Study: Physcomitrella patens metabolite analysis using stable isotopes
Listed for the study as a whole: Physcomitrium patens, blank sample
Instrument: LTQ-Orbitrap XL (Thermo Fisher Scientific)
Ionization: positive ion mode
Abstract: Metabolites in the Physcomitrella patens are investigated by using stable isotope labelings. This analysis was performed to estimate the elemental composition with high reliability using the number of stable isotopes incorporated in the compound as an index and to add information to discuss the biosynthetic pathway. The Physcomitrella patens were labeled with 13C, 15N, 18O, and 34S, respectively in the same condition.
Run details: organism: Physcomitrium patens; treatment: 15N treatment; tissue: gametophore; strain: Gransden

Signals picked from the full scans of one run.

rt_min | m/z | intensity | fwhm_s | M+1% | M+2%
4.80 | 182.985 | 4.7e5 | 158 | - | -
4.80 | 141.959 | 4.6e5 | 8 | - | -
4.88 | 195.088 | 5.9e5 | 74 | - | -
5.08 | 195.088 | 5.8e5 | 19 | - | -
5.08 | 141.959 | 4.1e5 | 26 | - | -
5.24 | 165.071 | 2.2e5 | 10 | - | -
5.33 | 274.873 | 4.4e5 | 13 | - | -
5.36 | 526.758 | 4.3e5 | 13 | - | -
5.36 | 191.154 | 4.1e5 | 13 | 10 | -
5.36 | 358.835 | 3.4e5 | 13 | - | -
5.36 | 442.796 | 3.4e5 | 13 | 6 | 39
5.36 | 610.719 | 3.4e5 | 11 | - | -
5.36 | 694.681 | 3.2e5 | 11 | 8 | 52
5.36 | 778.642 | 2.9e5 | 11 | 21 | 67
5.36 | 862.604 | 2.3e5 | 11 | 19 | 84
5.38 | 122.924 | 7.9e6 | 7 | 1 | 14
5.38 | 946.565 | 2.2e5 | 11 | 17 | 68
5.40 | 290.847 | 9.9e6 | 12 | 4 | 28
5.40 | 122.924 | 8.2e6 | 7 | 1 | 14
5.40 | 206.886 | 6.6e6 | 12 | 2 | 21
5.40 | 542.732 | 5.4e6 | 11 | 7 | 50
5.40 | 458.770 | 4.2e6 | 11 | 6 | 42
5.40 | 374.809 | 3.0e6 | 11 | 5 | 38
5.40 | 626.693 | 2.6e6 | 11 | 7 | 54
5.40 | 710.655 | 2.4e6 | 11 | 21 | 68
5.40 | 794.616 | 2.3e6 | 11 | 38 | 82
5.40 | 878.577 | 1.6e6 | 11 | 44 | 103
5.40 | 962.539 | 1.2e6 | 9 | 42 | 102
5.40 | 1048.499 | 7.8e5 | 9 | 24 | 30
5.40 | 753.634 | 7.2e5 | 9 | 63 | 25
5.40 | 837.596 | 7.0e5 | 7 | 72 | 33
5.40 | 1046.501 | 6.2e5 | 7 | 58 | -
5.40 | 752.635 | 5.7e5 | 7 | - | -
5.40 | 546.728 | 5.5e5 | 11 | 6 | 14
5.40 | 921.557 | 5.0e5 | 7 | - | -
5.40 | 922.557 | 4.8e5 | 7 | 47 | 21
5.40 | 798.612 | 4.7e5 | 9 | 10 | 15
5.40 | 882.574 | 4.3e5 | 9 | 14 | 21
5.40 | 836.597 | 4.3e5 | 9 | - | -
5.40 | 966.536 | 4.1e5 | 9 | 11 | 19
5.40 | 714.650 | 4.0e5 | 9 | 7 | 19
5.40 | 1132.461 | 3.9e5 | 7 | 31 | 43
5.40 | 669.673 | 3.4e5 | 9 | 62 | 22
5.40 | 630.689 | 3.3e5 | 11 | - | -
5.40 | 1005.519 | 3.3e5 | 9 | 92 | 55
5.40 | 965.538 | 3.2e5 | 7 | - | -
5.40 | 462.767 | 3.2e5 | 11 | - | -
5.40 | 920.558 | 3.2e5 | 7 | - | -
5.40 | 797.615 | 3.1e5 | 7 | - | -
5.40 | 1130.462 | 2.9e5 | 9 | 64 | -
5.40 | 294.843 | 2.9e5 | 12 | - | -
5.40 | 881.576 | 2.8e5 | 9 | - | -
5.45 | 179.107 | 3.5e5 | 5 | - | -
5.48 | 236.080 | 7.5e5 | 8 | - | -
5.48 | 239.071 | 7.2e5 | 6 | - | -
5.48 | 307.141 | 3.5e5 | 11 | 14 | -
5.52 | 198.124 | 4.8e5 | 8 | - | -
5.52 | 201.115 | 4.6e5 | 8 | - | -
5.52 | 306.144 | 2.2e5 | 11 | 12 | 22
5.56 | 204.100 | 2.9e5 | 9 | - | -
5.56 | 232.980 | 2.3e5 | 10 | - | -
5.56 | 241.059 | 2.2e5 | 8 | - | -
5.59 | 203.103 | 8.5e5 | 9 | 8 | 39
5.61 | 265.112 | 3.1e7 | 8 | 13 | 4
5.61 | 133.059 | 6.3e6 | 7 | 1 | 105
5.61 | 122.071 | 1.0e6 | 6 | 6 | -
5.61 | 133.561 | 7.7e5 | 8 | - | -
5.61 | 266.109 | 4.7e5 | 8 | 13 | 34
5.61 | 235.180 | 3.6e5 | 20 | - | -
5.61 | 173.011 | 3.5e5 | 10 | - | -
5.64 | 133.060 | 6.0e6 | 8 | 1 | 109
5.64 | 107.047 | 2.3e6 | 6 | 3 | -
5.64 | 235.101 | 6.3e5 | 6 | - | -
5.64 | 269.102 | 5.5e5 | 6 | 7 | -
5.64 | 144.048 | 4.9e5 | 6 | 5 | 5
5.64 | 265.105 | 2.6e5 | 7 | - | -
5.67 | 134.058 | 5.2e5 | 10 | 4 | 52
5.70 | 140.011 | 6.0e5 | 7 | 3 | -
5.70 | 184.073 | 3.4e5 | 9 | - | -
5.70 | 185.070 | 3.0e5 | 9 | - | -
5.73 | 135.042 | 1.3e6 | 6 | 4 | -
5.73 | 196.961 | 5.8e5 | 9 | - | -
5.73 | 148.073 | 2.3e5 | 6 | 17 | -
5.76 | 135.042 | 1.3e6 | 9 | 5 | -
5.79 | 149.070 | 6.6e6 | 7 | 5 | 1
5.79 | 297.134 | 6.1e5 | 8 | 11 | -
5.79 | 140.011 | 4.2e5 | 11 | 4 | -
5.79 | 105.104 | 2.2e5 | 11 | 4 | -
5.82 | 195.088 | 5.4e5 | 26 | - | -
5.85 | 258.110 | 1.7e6 | 9 | 9 | 7
5.85 | 259.107 | 1.6e6 | 9 | 8 | -
5.88 | 120.066 | 4.0e5 | 7 | - | -
5.88 | 241.040 | 3.9e5 | 8 | 7 | -
5.94 | 149.057 | 1.3e7 | 7 | 7 | 1
5.97 | 149.057 | 1.8e7 | 5 | 5 | 1
5.97 | 297.108 | 5.1e5 | 6 | 8 | -
5.97 | 103.052 | 2.7e5 | 12 | - | -
5.99 | 529.182 | 2.2e6 | 8 | 20 | 3
5.99 | 148.060 | 7.7e5 | 6 | 9 | 2
5.99 | 528.185 | 7.1e5 | 8 | - | -
